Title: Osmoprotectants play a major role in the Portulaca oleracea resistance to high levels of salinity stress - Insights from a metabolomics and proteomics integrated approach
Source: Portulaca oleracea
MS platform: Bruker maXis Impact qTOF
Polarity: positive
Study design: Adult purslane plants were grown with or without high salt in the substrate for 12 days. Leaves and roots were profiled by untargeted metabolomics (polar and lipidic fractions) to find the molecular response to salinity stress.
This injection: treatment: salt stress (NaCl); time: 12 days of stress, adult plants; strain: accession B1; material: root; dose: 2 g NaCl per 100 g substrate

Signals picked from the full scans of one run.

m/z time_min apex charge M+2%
469.3 0.07 1.1e4 1 -
329.2 0.07 8.6e3 1 -
353.3 0.07 7.3e3 - -
441.3 0.07 7.2e3 1 27
315.2 0.07 5.4e3 - -
690.2 0.07 4.2e3 - -
301.1 0.08 4.3e4 1 4
413.3 0.08 2.3e4 - -
368.4 0.08 1.3e4 1 -
284.3 0.08 9.2e3 1 -
550.6 0.08 7.7e3 1 -
522.6 0.08 5.6e3 1 -
360.3 0.08 5.6e3 1 -
271.2 0.08 4.8e3 - -
178.1 0.08 4.3e3 - -
217.1 0.08 4.2e3 - -
393.3 0.08 3.8e3 - -
691.2 0.08 3.3e3 - -
325.2 0.08 3.1e3 - -
199.1 0.09 1.8e4 1 -
839.3 0.09 9.1e3 1 -
261.1 0.09 4.0e3 - -
493.3 0.09 3.0e3 - -
362.9 0.09 2.6e5 1 2
159.0 0.09 1.1e5 1 -
634.9 0.09 7.7e4 1 5
294.9 0.09 4.5e4 1 -
140.1 0.09 7.2e3 - -
703.4 0.09 3.0e3 - -
227.0 0.10 7.8e5 1 1
430.9 0.10 2.5e5 1 3
91.0 0.10 1.2e5 - -
702.9 0.10 1.1e5 1 5
566.9 0.10 1.0e5 1 4
498.9 0.10 9.7e4 1 4
770.9 0.10 8.0e4 1 5
906.8 0.10 5.6e4 1 5
974.8 0.10 4.4e4 1 7
804.8 0.10 3.1e4 1 9
940.8 0.10 2.7e4 1 8
736.9 0.10 1.8e4 1 12
873.3 0.10 1.1e4 1 -
941.3 0.10 9.2e3 1 -
907.3 0.10 8.8e3 1 -
997.5 0.10 8.1e3 - -
929.5 0.10 7.3e3 - -
771.4 0.10 7.0e3 - -
737.4 0.10 6.0e3 - -
242.9 0.10 5.5e3 - -
975.1 0.10 5.1e3 1 -
668.9 0.10 4.5e3 - -
884.2 0.10 4.2e3 - -
929.8 0.10 4.1e3 1 -
907.2 0.10 2.8e3 1 -
930.2 0.10 2.7e3 - -
838.8 0.10 8.7e4 1 5
872.8 0.10 3.2e4 1 -
975.3 0.10 9.0e3 1 -
805.3 0.10 8.8e3 - -
952.1 0.10 7.9e3 - -
952.5 0.10 4.5e3 - -
997.8 0.10 4.2e3 - -
975.5 0.10 3.2e3 1 -
861.5 0.10 3.1e3 - -
998.1 0.10 3.1e3 - -
81.0 0.11 1.3e4 - -
288.9 0.11 2.8e3 - -
157.1 0.12 3.1e4 - -
121.1 0.21 5.3e3 - -
84.1 0.29 3.9e3 - -
118.1 0.59 5.9e3 - -
224.1 0.60 5.6e3 - -
142.0 0.69 5.0e3 - -
88.0 0.70 1.0e4 - -
97.0 0.71 9.7e3 - -
149.0 0.71 7.9e3 - -
185.1 0.72 3.0e4 - -
148.1 0.72 1.0e4 - -
98.0 0.72 3.7e3 - -
100.1 0.73 1.1e4 - -
641.9 0.73 4.7e3 - -
524.9 0.73 3.2e3 - -
159.0 0.73 3.0e3 - -
91.0 0.73 3.4e4 - -
299.0 0.73 4.7e3 - -
109.1 0.73 4.6e3 - -
202.0 0.73 4.6e3 - -
402.9 0.73 4.6e3 1 -
441.0 0.73 4.3e3 1 -
75.5 0.73 3.4e3 - -
303.1 0.73 3.0e3 - -
514.9 0.73 2.9e3 - -
289.0 0.73 2.7e3 - -
145.0 0.74 2.6e5 1 13
127.0 0.74 2.4e5 1 29
187.1 0.74 8.7e4 1 17
185.1 0.74 5.4e4 1 -
189.1 0.74 5.2e4 1 16
259.0 0.74 5.2e4 - -
261.0 0.74 4.2e4 - -
87.0 0.74 3.8e4 - -
110.0 0.74 3.3e4 1 11
170.1 0.74 2.7e4 1 16
243.0 0.74 1.8e4 - -
105.0 0.74 1.8e4 - -
262.0 0.74 1.5e4 - -
82.5 0.74 1.5e4 - -
219.0 0.74 1.4e4 1 -
201.0 0.74 1.3e4 - -
203.1 0.74 1.0e4 1 -
131.0 0.74 9.8e3 - -
79.0 0.74 9.6e3 - -
242.0 0.74 9.5e3 - -
91.5 0.74 9.0e3 - -
400.9 0.74 7.3e3 - -
638.9 0.74 7.1e3 - -
244.0 0.74 6.5e3 - -
639.9 0.74 6.4e3 - -
89.5 0.74 6.0e3 - -
108.6 0.74 5.7e3 - -
290.0 0.74 5.5e3 - -
301.1 0.74 5.4e3 1 -
221.0 0.74 4.8e3 - -
111.0 0.74 4.5e3 - -
642.9 0.74 4.4e3 1 -
428.9 0.74 4.0e3 - -
410.9 0.74 3.8e3 - -
175.1 0.74 3.6e3 - -
443.0 0.74 3.4e3 - -
268.9 0.74 3.4e3 - -
333.0 0.74 3.2e3 - -
231.9 0.74 3.1e3 - -
101.0 0.74 2.8e3 - -
147.1 0.75 1.2e5 1 13
79.5 0.75 8.0e4 - -
88.0 0.75 6.2e4 1 -
163.0 0.75 4.0e4 1 14
99.6 0.75 3.5e4 - -
97.0 0.75 2.8e4 - -
165.1 0.75 2.6e4 1 15
108.1 0.75 2.2e4 - -
241.0 0.75 2.2e4 - -
207.1 0.75 1.9e4 1 21
260.0 0.75 1.6e4 - -
80.5 0.75 1.4e4 - -
263.0 0.75 1.4e4 1 -
141.0 0.75 1.2e4 - -
183.0 0.75 9.6e3 - -
640.9 0.75 8.9e3 - -
158.0 0.75 7.0e3 - -
100.0 0.75 6.7e3 - -
287.0 0.75 6.1e3 - -
176.0 0.75 5.4e3 - -
245.0 0.75 5.3e3 - -
203.0 0.75 5.2e3 - -
83.0 0.75 5.2e3 - -
98.0 0.75 5.0e3 - -
292.0 0.75 4.4e3 - -
106.0 0.75 3.7e3 - -
305.0 0.75 3.3e3 - -
272.0 0.75 3.3e3 - -
84.0 0.75 3.2e3 - -
526.9 0.75 3.1e3 - -
82.0 0.75 3.0e3 - -
88.5 0.75 4.0e4 - -
205.1 0.75 2.7e4 1 -
80.0 0.75 2.0e4 - -
99.0 0.75 1.3e4 - -
117.0 0.75 1.2e4 - -
82.0 0.75 8.2e3 - -
92.0 0.75 7.0e3 - -
97.5 0.75 6.5e3 - -
401.9 0.75 3.9e3 - -
123.0 0.75 3.0e3 - -
184.0 0.75 2.9e3 - -
429.9 0.75 2.7e3 - -
89.0 0.76 1.5e4 - -
168.1 0.76 1.1e4 - -
100.6 0.76 6.9e3 - -
204.1 0.76 3.2e3 - -
135.1 0.76 3.1e3 - -
83.5 0.76 3.0e3 - -
142.0 0.78 3.4e3 - -
118.1 0.78 3.1e3 - -
272.9 0.81 4.9e3 - -
81.0 0.82 1.0e4 - -
906.8 0.82 3.0e3 - -
227.0 0.83 6.1e4 1 -
91.0 0.83 2.5e4 - -
430.9 0.83 2.0e4 1 -
498.9 0.83 1.1e4 - -
566.9 0.83 1.1e4 - -
702.9 0.83 1.1e4 - -
107.0 0.83 1.0e4 - -
802.8 0.83 9.6e3 - -
294.9 0.83 4.3e3 - -
862.8 0.83 3.2e3 - -
396.9 0.83 3.2e3 - -
242.9 0.83 8.6e4 1 9
258.9 0.83 5.1e4 1 14
378.9 0.83 2.7e4 1 9
446.9 0.83 2.5e4 1 12
362.9 0.83 2.0e4 1 -
462.9 0.83 1.9e4 - -
394.9 0.83 1.7e4 - -
159.0 0.83 1.5e4 - -
718.8 0.83 1.4e4 1 15
582.9 0.83 1.4e4 1 -
514.9 0.83 1.2e4 - -
786.8 0.83 1.2e4 1 -
650.8 0.83 1.1e4 1 -
854.8 0.83 1.0e4 1 12
870.8 0.83 9.3e3 1 19
174.9 0.83 8.9e3 - -
734.8 0.83 8.8e3 1 23
530.8 0.83 8.5e3 - -
598.8 0.83 8.2e3 - -
634.9 0.83 8.1e3 - -
838.8 0.83 6.8e3 1 -
922.8 0.83 6.6e3 - -
938.8 0.83 6.1e3 1 24
818.8 0.83 5.0e3 - -
276.9 0.83 4.2e3 - -
886.8 0.83 4.1e3 1 -
464.9 0.83 3.7e3 - -
954.7 0.83 3.5e3 - -
820.8 0.83 3.3e3 - -
828.8 0.83 3.3e3 - -
930.8 0.83 2.8e3 - -
274.9 0.84 1.6e4 - -
122.9 0.84 1.3e4 - -
310.9 0.84 7.4e3 - -
770.9 0.84 7.3e3 - -
478.8 0.84 6.1e3 - -
410.8 0.84 5.4e3 - -
750.8 0.84 4.7e3 - -
990.8 0.84 4.1e3 - -
546.8 0.84 3.1e3 - -
904.8 0.84 2.7e3 1 -
666.8 0.85 7.6e3 - -
326.9 0.85 6.7e3 - -
190.9 0.85 6.1e3 - -
682.8 0.85 3.3e3 - -
614.8 0.85 3.3e3 - -
175.1 0.88 9.1e3 - -
224.1 0.88 5.0e3 - -
304.1 0.88 3.7e3 - -
203.1 0.89 1.6e4 - -
219.0 0.89 4.5e3 - -
106.0 0.90 4.6e3 - -
134.0 0.91 6.9e3 - -
88.0 0.91 4.9e3 - -
130.0 0.92 7.0e4 1 -
147.1 0.92 3.2e4 - -
84.0 0.92 9.9e3 - -
184.1 0.92 5.9e3 - -
181.1 0.92 5.7e3 - -
101.1 0.92 3.4e3 - -
104.1 0.92 7.5e4 1 -
335.1 0.92 4.2e3 - -
169.1 0.92 2.8e3 - -
99.0 0.93 7.3e4 - -
258.1 0.97 6.7e4 1 -
102.1 0.98 3.4e3 - -
148.1 0.98 9.7e3 1 -
220.0 1.00 3.2e3 - -
217.1 1.00 2.9e3 - -
195.1 1.00 9.1e3 - -
109.0 1.01 4.6e3 - -
127.0 1.01 3.9e3 - -
145.0 1.01 4.4e3 - -
163.1 1.02 4.5e3 - -
198.1 1.02 3.6e3 - -
203.1 1.03 4.5e3 - -
159.1 1.06 6.4e3 - -
116.0 1.06 3.5e3 - -
176.1 1.06 3.0e3 - -
170.1 1.08 4.0e3 - -
152.1 1.09 1.1e4 - -
386.2 1.11 3.2e3 - -
116.1 1.12 3.2e5 1 -
231.1 1.12 8.1e3 - -
138.1 1.13 1.8e4 1 -
251.1 1.16 4.7e3 - -
93.1 1.16 4.3e3 - -
255.1 1.16 3.2e3 - -
738.2 1.18 4.8e3 - -
396.0 1.18 3.7e3 - -
458.2 1.18 2.9e3 - -
343.1 1.18 8.3e3 - -
180.1 1.18 4.5e3 - -
685.2 1.18 3.7e3 - -
198.1 1.18 3.2e3 - -
271.1 1.18 2.8e3 - -
523.2 1.18 2.8e3 - -
163.1 1.19 8.0e4 1 -
145.0 1.19 4.6e4 1 -
325.1 1.19 4.4e4 1 3
127.0 1.19 3.5e4 1 -
702.3 1.19 1.3e4 1 -
85.0 1.19 1.2e4 - -
289.1 1.19 1.1e4 1 -
97.0 1.19 1.1e4 - -
109.0 1.19 5.0e3 - -
259.1 1.19 4.8e3 - -
360.1 1.20 3.5e4 1 -
307.1 1.20 4.0e3 - -
224.1 1.22 1.2e4 1 -
365.1 1.22 7.7e3 - -
154.1 1.35 2.9e3 - -
136.1 1.37 4.4e3 - -
84.1 1.72 3.3e3 - -
133.0 1.96 3.1e3 - -
150.1 1.97 3.3e3 - -
166.1 1.99 3.9e3 - -
121.1 1.99 5.6e3 - -
438.0 2.54 5.6e3 - -
210.1 2.55 1.1e4 1 -
402.1 2.55 3.7e3 - -
139.0 2.55 7.1e3 - -
394.0 2.55 5.4e3 - -
111.0 2.55 2.8e3 - -
175.0 2.56 2.1e4 1 -
129.0 2.56 1.1e4 - -
193.0 2.56 1.0e4 - -
147.0 2.56 1.0e4 - -
157.0 2.56 6.4e3 - -
439.0 2.56 3.9e3 - -
215.0 2.58 1.5e4 - -
407.0 2.58 4.5e3 - -
169.0 2.73 3.4e3 - -
222.1 2.75 8.0e3 - -
187.0 2.75 6.8e3 - -
227.0 2.76 5.5e3 - -
130.0 2.81 2.8e3 - -
210.1 2.93 2.8e3 - -
180.1 3.12 8.1e3 - -
86.1 3.33 8.0e3 - -
132.1 3.34 3.8e3 - -
180.1 3.43 9.8e3 - -
132.1 3.59 3.3e3 - -
86.1 3.60 6.8e3 - -
168.1 3.61 8.3e3 - -
137.1 3.62 1.3e4 1 -
152.1 4.31 1.2e4 - -
121.1 4.33 5.3e3 - -
224.1 4.74 2.9e4 1 -
664.1 4.83 2.8e3 - -
344.1 4.93 4.3e3 - -
166.1 5.14 4.0e3 - -
121.1 5.19 1.5e4 1 -
152.1 5.19 5.9e3 - -
88.1 5.19 2.8e3 - -
194.1 5.21 1.1e4 1 -
268.1 5.28 6.0e3 - -
121.1 5.28 4.6e3 - -
178.1 5.40 5.2e3 - -
344.1 5.42 5.6e3 - -
121.1 5.47 5.0e3 - -
316.1 5.83 3.3e3 - -
348.1 5.88 4.7e3 1 -
261.1 5.92 4.3e3 - -
120.1 5.92 1.4e4 - -
166.1 5.93 6.4e3 - -
151.1 5.96 7.9e3 - -
182.1 5.96 4.4e3 - -
164.1 6.07 1.2e5 1 -
136.1 6.07 6.5e3 - -
180.1 6.08 1.1e4 1 -
186.1 6.08 7.5e3 - -
121.1 6.09 5.6e3 - -
317.1 6.28 2.9e3 - -
316.1 6.30 1.2e4 - -
168.1 6.49 3.7e3 - -
330.2 6.49 1.2e4 1 -
355.1 6.54 2.9e3 - -
334.1 6.54 3.4e4 1 -
317.1 6.55 3.5e3 - -
155.1 6.55 8.7e3 - -
281.1 6.55 3.5e3 - -
655.2 6.55 3.0e3 - -
137.1 6.56 7.3e3 - -
263.1 6.56 3.0e3 - -
339.1 6.56 8.1e3 1 -
316.1 6.56 3.0e3 - -
252.2 6.61 3.3e3 - -
409.1 6.70 4.4e3 - -
300.1 6.72 3.1e4 1 -
474.2 6.82 4.0e3 - -
375.1 6.82 3.7e3 - -
345.1 6.83 3.7e3 - -
239.1 6.83 3.7e3 - -
433.1 6.84 3.2e3 - -
332.1 6.88 4.7e3 - -
146.1 6.92 4.5e3 - -
188.1 6.94 6.3e4 1 -
205.1 6.94 1.5e4 1 -
345.1 7.00 3.2e3 - -
346.1 7.00 2.8e3 - -
286.1 7.03 8.6e4 1 3
